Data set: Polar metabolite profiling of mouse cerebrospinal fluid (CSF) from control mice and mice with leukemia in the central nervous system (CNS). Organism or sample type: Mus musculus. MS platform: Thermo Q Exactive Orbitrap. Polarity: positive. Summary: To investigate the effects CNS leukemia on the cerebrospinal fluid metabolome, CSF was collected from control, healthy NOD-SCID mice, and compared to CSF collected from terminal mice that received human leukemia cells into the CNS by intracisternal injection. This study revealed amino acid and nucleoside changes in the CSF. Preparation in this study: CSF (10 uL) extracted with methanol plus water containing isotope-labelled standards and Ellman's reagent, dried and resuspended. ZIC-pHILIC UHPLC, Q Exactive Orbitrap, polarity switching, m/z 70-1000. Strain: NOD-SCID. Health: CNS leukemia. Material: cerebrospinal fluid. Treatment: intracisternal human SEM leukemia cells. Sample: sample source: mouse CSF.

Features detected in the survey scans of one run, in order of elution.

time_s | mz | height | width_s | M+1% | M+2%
513 | 120.061 | 5.9e5 | 8 | - | -
513 | 328.103 | 5.9e5 | 16 | - | -
513 | 163.050 | 5.6e5 | 13 | - | -
513 | 330.129 | 5.2e5 | 33 | - | -
513 | 295.050 | 5.0e5 | 6 | - | -
513 | 565.998 | 4.9e5 | 10 | - | -
513 | 302.097 | 3.6e5 | 16 | - | -
515 | 181.061 | 2.2e6 | 13 | - | -
515 | 184.108 | 2.0e6 | 24 | - | -
515 | 256.081 | 1.8e6 | 60 | - | -
515 | 158.045 | 1.7e6 | 67 | - | -
515 | 304.102 | 1.4e6 | 87 | - | -
515 | 148.097 | 1.3e6 | 17 | - | -
515 | 297.097 | 7.1e5 | 13 | - | -
515 | 218.079 | 7.1e5 | 8 | - | -
515 | 374.107 | 6.8e5 | 83 | - | -
515 | 314.053 | 6.6e5 | 8 | - | -
515 | 72.044 | 6.6e5 | 33 | - | -
515 | 312.128 | 6.3e5 | 41 | - | -
515 | 241.129 | 5.4e5 | 13 | - | -
515 | 215.055 | 5.0e5 | 25 | - | -
515 | 263.024 | 4.8e5 | 8 | - | -
515 | 414.102 | 4.7e5 | 21 | - | -
515 | 375.102 | 4.5e5 | 40 | - | -
515 | 336.128 | 4.5e5 | 67 | - | -
516 | 216.086 | 2.4e6 | 21 | 26 | -
516 | 277.102 | 2.4e6 | 17 | - | -
516 | 244.081 | 2.3e6 | 24 | - | -
516 | 320.097 | 2.2e6 | 19 | - | -
516 | 114.055 | 2.1e6 | 79 | - | -
516 | 360.092 | 2.0e6 | 19 | - | -
516 | 160.060 | 1.8e6 | 22 | - | -
516 | 218.065 | 1.8e6 | 29 | - | -
516 | 245.076 | 1.7e6 | 43 | - | -
516 | 246.096 | 1.7e6 | 60 | - | -
516 | 305.097 | 1.6e6 | 21 | - | -
516 | 276.107 | 1.5e6 | 17 | - | -
516 | 361.171 | 1.5e6 | 13 | - | -
516 | 150.055 | 1.5e6 | 21 | - | -
516 | 272.076 | 1.5e6 | 29 | - | -
516 | 186.039 | 1.4e6 | 71 | - | -
516 | 223.092 | 1.4e6 | 13 | - | -
516 | 308.097 | 1.3e6 | 30 | - | -
516 | 103.039 | 1.3e6 | 11 | - | -
516 | 112.039 | 1.2e6 | 19 | - | -
516 | 315.080 | 1.2e6 | 16 | - | -
516 | 289.102 | 1.1e6 | 46 | - | -
516 | 263.123 | 1.1e6 | 24 | - | -
516 | 188.091 | 1.1e6 | 19 | - | -
516 | 166.097 | 1.1e6 | 22 | - | -
516 | 227.066 | 1.1e6 | 43 | - | -
516 | 127.050 | 1.1e6 | 30 | - | -
516 | 261.071 | 1.1e6 | 13 | - | -
516 | 324.091 | 1.0e6 | 46 | - | -
516 | 299.086 | 9.5e5 | 19 | - | -
516 | 87.044 | 9.5e5 | 13 | - | -
516 | 377.118 | 9.3e5 | 25 | - | -
516 | 335.107 | 8.8e5 | 19 | - | -
516 | 333.128 | 8.2e5 | 100 | - | -
516 | 175.071 | 7.5e5 | 32 | - | -
516 | 286.055 | 7.0e5 | 11 | - | -
516 | 255.061 | 6.9e5 | 10 | - | -
516 | 117.018 | 6.7e5 | 27 | - | -
516 | 422.128 | 6.6e5 | 43 | - | -
516 | 376.134 | 6.4e5 | 41 | - | -
516 | 303.048 | 6.3e5 | 11 | - | -
516 | 170.081 | 6.0e5 | 16 | - | -
516 | 120.061 | 5.6e5 | 14 | - | -
516 | 361.123 | 5.6e5 | 62 | - | -
516 | 273.071 | 5.3e5 | 35 | - | -
516 | 260.123 | 5.2e5 | 25 | - | -
516 | 291.154 | 5.1e5 | 8 | - | -
516 | 472.108 | 4.9e5 | 8 | - | -
516 | 337.123 | 4.4e5 | 22 | - | -
516 | 210.097 | 4.4e5 | 46 | - | -
516 | 270.060 | 4.4e5 | 13 | - | -
516 | 356.097 | 4.1e5 | 14 | - | -
516 | 233.149 | 4.1e5 | 8 | - | -
516 | 434.128 | 4.0e5 | 13 | - | -
516 | 331.043 | 3.8e5 | 13 | - | -
518 | 86.060 | 2.0e6 | 30 | - | -
518 | 205.118 | 1.7e6 | 14 | - | -
518 | 392.118 | 1.5e6 | 40 | - | -
518 | 326.088 | 1.5e6 | 19 | - | -
518 | 362.107 | 1.3e6 | 24 | - | -
518 | 294.117 | 1.3e6 | 16 | - | -
518 | 187.107 | 1.2e6 | 16 | - | -
518 | 352.123 | 1.2e6 | 68 | - | -
518 | 278.124 | 1.1e6 | 14 | - | -
518 | 319.112 | 1.1e6 | 62 | - | -
518 | 380.118 | 1.0e6 | 25 | - | -
518 | 285.107 | 1.0e6 | 25 | - | -
518 | 331.113 | 1.0e6 | 36 | - | -
518 | 364.123 | 1.0e6 | 30 | - | -
518 | 338.107 | 9.3e5 | 43 | - | -
518 | 348.091 | 8.3e5 | 41 | - | -
518 | 287.086 | 7.3e5 | 33 | - | -
518 | 346.112 | 7.2e5 | 40 | - | -
518 | 272.087 | 6.5e5 | 24 | - | -
518 | 140.070 | 6.2e5 | 27 | - | -
